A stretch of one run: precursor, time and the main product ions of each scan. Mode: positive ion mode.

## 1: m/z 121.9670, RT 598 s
121.9657 1000

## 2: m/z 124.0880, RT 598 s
123.0952 99, 123.9646 395, 124.0882 1000

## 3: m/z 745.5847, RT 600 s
224.9887 319, 238.9757 223, 240.9838 1000, 241.9867 173, 242.9862 220, 254.9650 333, 255.0000 687, 255.9990 209, 256.9813 521, 257.0145 351, 258.9954 389, 270.9951 203, 274.9905 321, 325.0779 184, 509.3017 197, 677.4836 342, 678.4897 204, 745.5816 502

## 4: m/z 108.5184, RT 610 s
86.0084 89, 87.0052 628, 87.0465 58, 88.0079 246, 97.0101 183, 98.0070 204, 98.9430 204, 105.0157 79, 106.0153 1000

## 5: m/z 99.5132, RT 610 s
78.9997 111, 87.0051 501, 88.0040 116, 89.0023 68, 96.0099 353, 97.0109 1000, 98.0092 92

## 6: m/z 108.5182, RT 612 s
80.9307 142, 86.0050 156, 86.9888 206, 87.0031 463, 90.9997 165, 91.9024 128, 95.0124 1000, 96.0118 211, 97.0125 353, 97.9494 87, 98.0138 542, 98.9486 188, 99.9501 188, 100.9298 147, 104.0098 119, 104.1413 92, 105.0143 156, 106.0139 225

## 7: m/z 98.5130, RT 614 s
76.9350 22, 77.9987 23, 86.0088 51, 86.9704 22, 87.0046 677, 87.0302 22, 88.0064 117, 88.9543 18, 90.9491 43, 94.0139 28, 95.0132 112, 96.0098 1000, 96.0333 17, 96.9433 16, 97.0101 195

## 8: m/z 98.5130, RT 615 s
77.9995 85, 82.9967 32, 86.0064 41, 87.0057 840, 87.0502 22, 87.0923 32, 90.9471 27, 92.0039 40, 93.0056 33, 93.1142 18, 95.0112 81, 96.0102 1000, 96.0557 17, 97.0126 51

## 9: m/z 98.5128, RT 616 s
74.9562 26, 78.0017 81, 86.0071 118, 87.0042 611, 87.9320 36, 88.0042 46, 88.0235 136, 90.9455 34, 95.0143 52, 95.0529 26, 95.9609 14, 96.0096 1000, 97.0073 41

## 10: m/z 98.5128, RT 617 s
86.0071 84, 87.0054 1000, 88.0228 69, 90.9484 36, 93.0542 32, 93.9210 25, 95.0118 64, 96.0113 505, 97.0111 56

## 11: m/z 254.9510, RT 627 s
83.0846 76, 89.0402 80, 128.9523 70, 131.0762 99, 168.9328 97, 169.9327 105, 185.9279 103, 187.0063 76, 195.9349 97, 203.9395 306, 204.9463 121, 213.9228 1000, 229.9424 78, 231.9353 622, 236.9504 83, 240.9409 70, 250.9079 113, 254.9471 107

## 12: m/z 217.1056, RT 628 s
93.9679 171, 106.9650 194, 126.9698 190, 128.9540 128, 132.9593 137, 143.9395 142, 144.9919 175, 155.9761 228, 158.9972 123, 159.8762 142, 175.9762 147, 180.9872 242, 193.9540 152, 193.9912 152, 197.9115 175, 202.9590 156, 203.9240 171, 217.1063 1000

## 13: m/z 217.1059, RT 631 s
84.9598 140, 119.9539 136, 121.9493 162, 128.9523 193, 134.9765 166, 136.9873 151, 139.9479 143, 140.9940 170, 153.9581 151, 155.9713 245, 169.9932 143, 173.8812 143, 180.8911 143, 193.9895 140, 205.9386 185, 214.9243 162, 214.9447 340, 217.1049 1000

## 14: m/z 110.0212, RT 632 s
85.9450 49, 86.0071 125, 86.0591 26, 86.0766 46, 87.0049 992, 87.0668 28, 90.9451 138, 95.0125 72, 95.0357 17, 96.0102 1000, 96.9549 49, 97.0088 65, 105.0137 108, 106.0152 66

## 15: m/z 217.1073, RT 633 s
105.9326 91, 131.9710 52, 151.9436 104, 160.9431 91, 160.9627 107, 174.9782 137, 175.9791 111, 176.9865 65, 181.1564 121, 191.8859 186, 192.9423 101, 199.9208 124, 204.8627 81, 204.9328 127, 214.9018 78, 217.1050 1000

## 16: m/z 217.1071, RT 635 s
85.1019 88, 98.9817 81, 113.9643 103, 114.9732 83, 127.9795 124, 140.9497 81, 140.9812 90, 145.9675 58, 146.9607 58, 151.9469 83, 155.9766 79, 170.8772 68, 175.9810 100, 192.9997 79, 193.9951 83, 199.0999 79, 210.9188 70, 217.1063 1000

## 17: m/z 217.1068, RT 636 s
113.9624 201, 128.9482 114, 131.9484 176, 135.9462 128, 141.9568 103, 143.9588 110, 153.9592 103, 159.9594 201, 171.9335 114, 175.9762 95, 179.8794 95, 190.1229 157, 192.9982 121, 193.9909 106, 197.8978 157, 198.8979 103, 214.8640 183, 217.1068 1000

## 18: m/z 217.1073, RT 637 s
87.0435 162, 90.9503 135, 111.9709 96, 114.9476 135, 115.9685 162, 128.9510 116, 143.8868 120, 149.9609 147, 155.9757 154, 160.9618 96, 169.9402 127, 175.9767 112, 179.8874 96, 194.9854 151, 203.8830 116, 211.9113 116, 212.9517 96, 217.1044 1000

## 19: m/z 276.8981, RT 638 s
168.9249 410, 169.9336 341, 179.8845 180, 183.9080 130, 185.9295 155, 186.9341 155, 195.9181 211, 198.9003 139, 201.9264 219, 203.9402 338, 204.9455 197, 211.9295 197, 213.9230 1000, 219.9317 222, 231.9322 634, 254.9499 269, 258.9066 147, 263.8494 133

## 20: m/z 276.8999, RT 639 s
167.9128 168, 167.9323 177, 169.9322 650, 180.8848 354, 183.9099 761, 189.8773 195, 193.8807 181, 195.9515 168, 199.9346 226, 203.9402 549, 204.9464 203, 211.9272 416, 213.9249 1000, 214.9282 270, 215.8997 168, 226.8945 226, 231.9412 566, 252.8668 212

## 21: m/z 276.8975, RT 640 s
151.9192 169, 167.9361 139, 168.9252 389, 169.9314 363, 190.8766 176, 201.9339 180, 203.9432 562, 204.9506 322, 205.9915 169, 211.9353 187, 213.9232 745, 220.8802 165, 226.8932 251, 231.9333 1000, 233.9978 191, 241.9565 165, 251.0854 198, 262.9141 139

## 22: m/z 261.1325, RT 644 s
97.9693 81, 127.9708 81, 147.0003 109, 154.9789 190, 173.0449 138, 189.8781 133, 191.9825 129, 221.8763 176, 229.1485 119, 244.1689 138, 254.8530 76, 257.9233 129, 258.8688 109, 259.1213 143, 261.1310 1000

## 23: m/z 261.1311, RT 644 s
97.9575 103, 122.0731 112, 190.8713 40, 214.9270 86, 219.9376 141, 222.8409 98, 223.1683 66, 223.9074 149, 224.8998 66, 226.8973 69, 245.8855 60, 253.8813 80, 255.8842 69, 256.9204 69, 261.1320 1000

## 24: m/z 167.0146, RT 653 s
84.9596 1000, 85.9466 97, 102.9710 219, 115.9656 97, 124.0887 219, 124.9595 53, 124.9765 91, 125.9644 62, 125.9928 247, 138.9957 88, 143.9987 341, 151.0944 109, 162.0082 284

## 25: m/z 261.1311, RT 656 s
163.9064 124, 168.9268 115, 169.9996 128, 177.9821 97, 181.9213 212, 186.9340 164, 199.9304 80, 206.0219 150, 214.9312 142, 217.9232 102, 219.9026 102, 225.9419 173, 231.9282 142, 236.8881 142, 236.9146 173, 250.9031 115, 254.8865 159, 261.1314 1000

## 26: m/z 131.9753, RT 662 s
89.9359 123, 90.9493 265, 100.9421 119, 105.0745 104, 113.9628 433, 131.9752 1000

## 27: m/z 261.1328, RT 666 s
92.0592 152, 163.8866 79, 174.8845 38, 181.9138 114, 201.9155 66, 215.7877 66, 237.9505 60, 261.1344 1000

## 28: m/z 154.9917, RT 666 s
74.9401 204, 89.9582 100, 90.9485 114, 100.9452 100, 103.9607 208, 113.9657 830, 114.0397 52, 118.9185 52, 120.9583 133, 131.9751 1000, 132.9765 161, 148.9815 161, 154.9902 166

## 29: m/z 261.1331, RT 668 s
107.0460 124, 149.0016 158, 160.9106 94, 170.9438 53, 190.8604 109, 193.9729 158, 196.9182 86, 217.1079 139, 218.0677 120, 234.8411 79, 237.0876 154, 240.8611 124, 251.0200 135, 261.1318 1000

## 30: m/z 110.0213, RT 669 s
78.0010 63, 86.0114 66, 87.0046 803, 88.0066 31, 90.0094 46, 90.9462 39, 95.0134 174, 95.9777 19, 96.0095 1000, 98.0125 55, 99.0110 35, 99.9445 54, 104.0086 57, 104.1170 38, 105.0151 139, 107.0120 46

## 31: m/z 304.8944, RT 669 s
177.8646 127, 188.8644 130, 190.8825 105, 197.8956 232, 208.8923 105, 213.8818 141, 215.9003 300, 235.8886 130, 239.9774 116, 241.9069 108, 253.8808 1000, 262.0392 111, 263.8979 122, 276.9016 178, 280.8652 173, 281.8845 173, 289.8818 116, 298.8880 151

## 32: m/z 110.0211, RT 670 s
81.9351 49, 81.9996 36, 85.9955 34, 86.0081 80, 87.0051 847, 87.0301 46, 87.0920 48, 90.9479 42, 95.0116 139, 96.0113 1000, 96.0770 29, 97.0103 43, 99.0138 130, 103.9682 47, 105.0159 71, 106.0139 36, 107.0173 57, 110.0195 44

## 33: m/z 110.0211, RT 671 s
78.0018 47, 86.0090 158, 87.0045 533, 87.0549 19, 88.9482 36, 90.0065 45, 90.9020 39, 90.9474 29, 91.0080 28, 95.0130 238, 95.1244 19, 96.0103 1000, 97.0105 55, 98.0178 48, 99.0143 72, 99.9469 24, 105.0164 92, 110.0209 78

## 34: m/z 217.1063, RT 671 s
113.9652 101, 114.9753 108, 117.9826 66, 133.9250 49, 144.9813 115, 146.0276 101, 150.9869 111, 151.9355 208, 153.9107 101, 158.9950 153, 168.9214 56, 171.9231 132, 198.1909 146, 203.8836 83, 217.1061 1000

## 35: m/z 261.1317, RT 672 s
175.9743 85, 201.8898 91, 210.8846 54, 214.9292 68, 236.8696 71, 237.0439 153, 254.8869 54, 259.1197 364, 261.1301 1000

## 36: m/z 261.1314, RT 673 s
84.9619 101, 158.0668 86, 160.9844 74, 167.9958 98, 192.0101 89, 196.0366 77, 198.1884 120, 198.9673 86, 206.0926 68, 214.9293 52, 229.1418 92, 237.9438 92, 238.8700 80, 255.9128 129, 259.1182 132, 261.1308 1000

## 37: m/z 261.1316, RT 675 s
84.9352 55, 122.9632 89, 135.9455 95, 147.9593 63, 190.9615 74, 198.8696 47, 213.9101 82, 214.9208 95, 218.8614 74, 220.9276 76, 226.8879 84, 226.9428 92, 229.7545 61, 233.9065 68, 237.0182 137, 250.1175 58, 259.1147 71, 261.1312 1000

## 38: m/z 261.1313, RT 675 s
125.9641 109, 170.9391 117, 189.1726 95, 214.9250 117, 233.0010 40, 237.9555 102, 257.0389 113, 259.0307 113, 259.1113 55, 261.1304 1000

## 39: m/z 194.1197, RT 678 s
86.9769 173, 87.0442 148, 107.9620 165, 108.9630 206, 109.9583 173, 131.9496 140, 133.0844 156, 135.0438 268, 135.9463 99, 151.0948 317, 151.9453 148, 152.9347 128, 167.9532 136, 169.9315 132, 169.9662 161, 170.9237 152, 170.9485 333, 194.1178 1000

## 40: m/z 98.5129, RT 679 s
87.0053 1000, 88.9545 47, 90.9474 75, 95.0124 286, 96.0098 898

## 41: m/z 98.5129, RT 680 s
77.0021 76, 77.9980 82, 86.0058 49, 87.0041 1000, 88.9566 105, 94.9959 87, 95.0148 169, 96.0095 799

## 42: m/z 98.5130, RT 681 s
87.0051 576, 90.9480 85, 95.0120 115, 96.0101 1000, 96.1148 37

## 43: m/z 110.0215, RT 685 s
77.9987 117, 87.0047 505, 90.9042 63, 95.0116 159, 96.0098 1000, 97.0107 102, 99.0145 117, 99.9469 57

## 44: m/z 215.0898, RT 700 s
83.0858 87, 121.1022 71, 149.9425 76, 161.1256 60, 215.0895 1000

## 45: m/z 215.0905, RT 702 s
179.1387 84, 215.0883 1000

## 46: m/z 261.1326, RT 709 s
101.0767 59, 119.0551 147, 188.1073 78, 226.8936 81, 261.1320 1000

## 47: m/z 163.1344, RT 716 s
85.0076 226, 94.0135 187, 96.0492 132, 97.0169 122, 102.9485 208, 103.9467 104, 120.9614 143, 121.9564 86, 125.9654 156, 127.9810 1000, 140.9913 109, 141.9655 187, 142.9691 473, 143.9772 148, 144.9770 166, 152.9622 99, 152.9824 169, 156.9933 99

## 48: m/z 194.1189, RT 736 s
79.0556 121, 89.0601 54, 107.0486 103, 135.0461 147, 152.0954 156, 152.1500 62, 162.9657 170, 194.1195 1000

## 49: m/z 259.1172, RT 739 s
81.0680 123, 167.0877 185, 215.1975 79, 222.1553 144, 228.9342 127, 231.8950 72, 241.0837 62, 259.1173 1000

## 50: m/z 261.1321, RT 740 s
129.8977 72, 146.9839 63, 161.9193 94, 190.8573 69, 218.1422 88, 226.8885 213, 227.8976 94, 236.8759 75, 258.7853 69, 261.1339 1000

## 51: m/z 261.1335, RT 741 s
180.0948 203, 190.8696 301, 200.8552 230, 254.8933 566, 259.1159 1000

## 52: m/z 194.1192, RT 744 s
106.9886 139, 135.0467 329, 146.9811 85, 178.9895 89, 190.9874 82, 194.1178 1000

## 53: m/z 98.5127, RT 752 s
86.0050 126, 87.0046 1000, 88.9515 136, 90.9428 87, 91.0192 311, 95.0139 432, 96.0108 607

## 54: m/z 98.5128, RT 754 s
86.0056 146, 87.0036 312, 90.9483 64, 95.0035 87, 96.0092 1000

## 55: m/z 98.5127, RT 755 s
87.0042 1000, 88.9502 159, 95.0117 192, 95.9898 209, 96.0099 709

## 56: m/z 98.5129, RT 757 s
86.0085 136, 87.0046 872, 87.0419 41, 88.0056 24, 89.9503 40, 95.0120 215, 96.0102 1000, 96.8802 32, 96.9678 10, 97.0088 145

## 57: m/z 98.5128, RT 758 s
74.9431 14, 78.0004 58, 86.0071 235, 87.0048 1000, 88.0045 107, 88.0265 31, 88.9518 17, 90.9485 21, 91.0811 13, 95.0132 66, 96.0103 882, 97.0102 190

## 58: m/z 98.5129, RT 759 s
77.9992 53, 86.0072 151, 87.0051 579, 87.0469 21, 88.0042 150, 90.9504 60, 95.0124 196, 96.0104 1000, 97.0100 667

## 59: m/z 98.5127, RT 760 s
78.0007 84, 86.0066 107, 87.0039 575, 87.0605 46, 87.1086 37, 88.0054 223, 89.0049 39, 90.9471 42, 92.9459 29, 94.9766 30, 95.0128 266, 95.0296 61, 95.0789 22, 96.0103 1000, 96.9686 65, 97.0109 448

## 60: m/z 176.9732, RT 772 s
108.9578 90, 114.9730 1000, 120.9816 90, 125.9643 192, 128.9513 474, 131.0371 126, 135.9343 162, 135.9704 108, 136.9493 90, 146.9630 438, 150.0244 117, 152.0057 144, 153.9576 583, 154.0180 87, 155.9565 102, 158.9641 351, 170.9505 99, 176.9727 901

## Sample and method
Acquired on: maXis
Run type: blank
Study: AMG 500 09202016
Keywords: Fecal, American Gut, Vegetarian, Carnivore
